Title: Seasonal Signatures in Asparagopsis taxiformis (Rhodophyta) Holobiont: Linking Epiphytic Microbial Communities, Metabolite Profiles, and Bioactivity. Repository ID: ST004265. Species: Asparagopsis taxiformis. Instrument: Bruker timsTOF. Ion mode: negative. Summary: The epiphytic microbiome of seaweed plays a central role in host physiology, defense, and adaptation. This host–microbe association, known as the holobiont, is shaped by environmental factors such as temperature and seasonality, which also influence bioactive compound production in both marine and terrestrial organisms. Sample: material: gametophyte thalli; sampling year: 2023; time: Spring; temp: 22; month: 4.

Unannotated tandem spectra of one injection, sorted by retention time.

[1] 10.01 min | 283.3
strong (>30%): 283.3
weak (<5%): 164.9 265.3

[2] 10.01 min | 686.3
strong (>30%): 312.3 641.6
medium (5-30%): 126.9 312.3 313.3 391.0 476.3 476.3 496.3 516.3 641.6 642.6 686.4

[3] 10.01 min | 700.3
strong (>30%): 312.3
medium (5-30%): 305.0 313.3 456.3 476.3 496.3 497.3 516.3 641.6 642.6

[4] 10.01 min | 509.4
strong (>30%): 126.9 363.2 509.3

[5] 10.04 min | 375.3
strong (>30%): 330.3

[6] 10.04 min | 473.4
strong (>30%): 473.3 473.4 473.4
medium (5-30%): 457.4

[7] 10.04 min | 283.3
strong (>30%): 283.3
weak (<5%): 109.2 172.9 221.1

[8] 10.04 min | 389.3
strong (>30%): 329.3

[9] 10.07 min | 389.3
strong (>30%): 329.3

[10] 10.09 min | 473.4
strong (>30%): 473.4
medium (5-30%): 473.4

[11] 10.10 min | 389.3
strong (>30%): 236.1 329.3 329.3 330.3

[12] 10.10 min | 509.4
strong (>30%): 126.9 433.3 509.3

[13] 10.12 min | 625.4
strong (>30%): 163.0 284.3 625.4
medium (5-30%): 119.0 295.3 377.4 421.3

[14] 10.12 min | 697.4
strong (>30%): 126.9 697.4
medium (5-30%): 281.3 312.3

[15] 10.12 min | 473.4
strong (>30%): 473.4
medium (5-30%): 473.3

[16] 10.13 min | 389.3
strong (>30%): 329.3

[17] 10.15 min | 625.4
strong (>30%): 625.4
medium (5-30%): 119.0 163.0 284.3 293.2 295.3

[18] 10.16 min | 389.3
strong (>30%): 329.3

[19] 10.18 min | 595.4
strong (>30%): 239.2 533.4 595.4
medium (5-30%): 143.1 161.1 162.1 255.2 265.1 357.2 471.2 531.4 534.4 535.4 577.4

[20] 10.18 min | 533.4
strong (>30%): 473.4 474.4
medium (5-30%): 126.9 475.4 533.3
weak (<5%): 387.3

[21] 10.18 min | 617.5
strong (>30%): 126.9 363.2 531.4 532.4 532.4 601.5 602.5 617.5
medium (5-30%): 284.3 364.2 603.4

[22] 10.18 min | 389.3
strong (>30%): 329.3

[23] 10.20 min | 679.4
strong (>30%): 126.9 679.4

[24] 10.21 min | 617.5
strong (>30%): 284.3 363.2 364.2 531.4 532.4 601.5 617.5
medium (5-30%): 533.4 602.4 602.5 603.4

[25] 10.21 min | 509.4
strong (>30%): 126.9 345.3 363.2

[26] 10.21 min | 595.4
strong (>30%): 161.1 255.2 533.4 595.4
medium (5-30%): 162.1 169.1 239.2 256.2 265.1 531.4 532.4 534.4

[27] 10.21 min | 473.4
strong (>30%): 473.4
medium (5-30%): 219.1 473.3

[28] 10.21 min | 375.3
strong (>30%): 330.3

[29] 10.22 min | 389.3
strong (>30%): 329.3 330.3

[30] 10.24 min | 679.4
strong (>30%): 126.9 679.4
medium (5-30%): 679.4

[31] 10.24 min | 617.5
strong (>30%): 363.2 531.4 601.5 617.5
medium (5-30%): 284.3 285.3 364.2 365.2 532.4 556.3 602.5

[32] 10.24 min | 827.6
strong (>30%): 255.2 281.2
medium (5-30%): 256.2 282.3 491.3 492.3 755.6 756.6
weak (<5%): 121.9 126.9 250.1 309.3 517.3 782.7

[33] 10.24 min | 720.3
strong (>30%): 126.9 284.3 284.3 312.3 328.3
medium (5-30%): 239.0 550.1

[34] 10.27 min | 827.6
strong (>30%): 255.2 281.2
medium (5-30%): 126.9 256.2 282.3 491.3 517.3 755.6 756.6
weak (<5%): 235.1 492.3 757.6

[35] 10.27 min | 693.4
strong (>30%): 693.4
medium (5-30%): 139.1 172.8 218.8

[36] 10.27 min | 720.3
strong (>30%): 126.9 312.3 328.3
medium (5-30%): 284.3 285.3 329.3

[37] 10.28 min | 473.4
strong (>30%): 473.4
medium (5-30%): 276.2 310.3 387.3 457.4 473.3 473.3

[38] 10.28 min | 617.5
strong (>30%): 283.3 363.2 364.2 531.4 532.4 601.4 602.5 617.5
medium (5-30%): 126.9 284.3 365.2 603.5

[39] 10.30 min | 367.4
strong (>30%): 367.4
medium (5-30%): 367.3
weak (<5%): 366.2

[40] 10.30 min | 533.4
strong (>30%): 473.4 474.4
medium (5-30%): 475.4 533.4
